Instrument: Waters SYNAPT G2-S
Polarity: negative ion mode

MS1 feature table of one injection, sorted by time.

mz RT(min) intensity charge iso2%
776.202 6.87 6.6e2 - -
990.191 6.87 6.5e2 - -
515.360 6.87 6.2e2 - -
682.194 6.87 4.9e2 - -
514.975 6.87 4.3e2 - -
870.186 6.87 3.9e2 - -
514.630 6.87 3.5e2 - -
301.128 6.87 3.3e2 - -
644.239 6.89 3.0e3 - -
515.344 6.89 2.5e3 - -
666.222 6.89 2.4e3 1 -
640.228 6.89 1.3e3 1 38
780.213 6.89 1.3e3 - -
568.200 6.89 1.2e3 1 -
515.100 6.89 1.1e3 - -
848.201 6.89 1.0e3 - -
515.478 6.89 7.6e2 - -
515.418 6.89 7.5e2 - -
552.230 6.89 7.0e2 - -
562.243 6.89 6.6e2 - -
514.883 6.89 6.3e2 - -
516.405 6.89 4.3e2 - -
708.373 6.89 3.5e2 - -
252.088 6.91 1.5e3 - -
411.238 6.91 5.8e2 - -
280.130 6.91 3.4e2 - -
504.303 6.91 3.3e2 - -
491.261 6.92 1.8e3 - -
559.251 6.92 3.6e2 - -
544.257 6.94 8.8e2 - -
804.573 6.94 8.3e2 - -
503.336 6.94 7.9e2 - -
566.236 6.94 5.3e2 - -
833.508 6.94 5.0e2 - -
518.869 6.94 3.9e2 - -
209.080 6.94 3.8e2 - -
251.096 6.96 1.5e3 - -
237.075 6.96 7.3e2 - -
271.626 6.96 6.8e2 - -
663.335 6.96 6.1e2 - -
307.157 6.96 3.3e2 - -
510.251 6.99 3.3e3 1 -
180.973 6.99 2.2e3 - -
564.258 6.99 1.3e3 - -
397.061 6.99 8.5e2 - -
578.238 6.99 7.5e2 - -
194.905 6.99 6.6e2 - -
744.552 6.99 4.1e2 - -
592.267 6.99 3.4e2 - -
566.274 7.00 1.8e3 - -
289.180 7.00 1.1e3 - -
527.182 7.00 9.9e2 - -
429.184 7.00 9.3e2 - -
500.298 7.00 5.7e2 - -
503.299 7.00 4.8e2 - -
492.264 7.00 4.2e2 - -
634.262 7.00 3.8e2 - -
237.113 7.00 3.7e2 - -
207.994 7.00 3.4e2 - -
427.186 7.02 3.1e3 - -
641.176 7.02 3.0e3 - -
329.173 7.02 2.4e3 - -
517.317 7.02 2.2e3 1 -
715.329 7.02 1.7e3 - -
351.217 7.02 1.6e3 1 -
709.164 7.02 1.6e3 - -
307.191 7.02 1.5e3 - -
585.301 7.02 1.5e3 - -
245.191 7.02 1.1e3 - -
207.103 7.02 1.1e3 - -
481.239 7.02 9.3e2 - -
547.292 7.02 8.8e2 1 -
329.114 7.02 7.7e2 - -
545.279 7.02 5.7e2 - -
209.084 7.02 5.5e2 - -
790.535 7.02 5.3e2 1 -
546.280 7.02 4.5e2 - -
205.088 7.02 3.6e2 - -
856.602 7.02 3.5e2 - -
233.119 7.02 3.5e2 - -
583.312 7.04 3.1e3 1 -
830.586 7.04 1.1e3 - -
297.615 7.04 7.9e2 - -
531.298 7.04 7.6e2 - -
387.238 7.04 6.4e2 - -
125.097 7.04 4.6e2 - -
149.061 7.04 4.4e2 - -
297.134 7.04 3.5e2 - -
239.090 7.06 3.4e3 - -
301.060 7.06 8.8e2 - -
127.113 7.06 5.1e2 - -
511.039 7.06 4.4e2 - -
528.308 7.06 3.4e2 - -
190.929 7.06 3.3e2 - -
731.384 7.07 3.4e3 - -
554.315 7.07 2.6e3 1 -
556.329 7.07 1.1e3 - -
235.099 7.07 6.8e2 - -
175.959 7.07 3.8e2 - -
240.910 7.07 3.5e2 - -
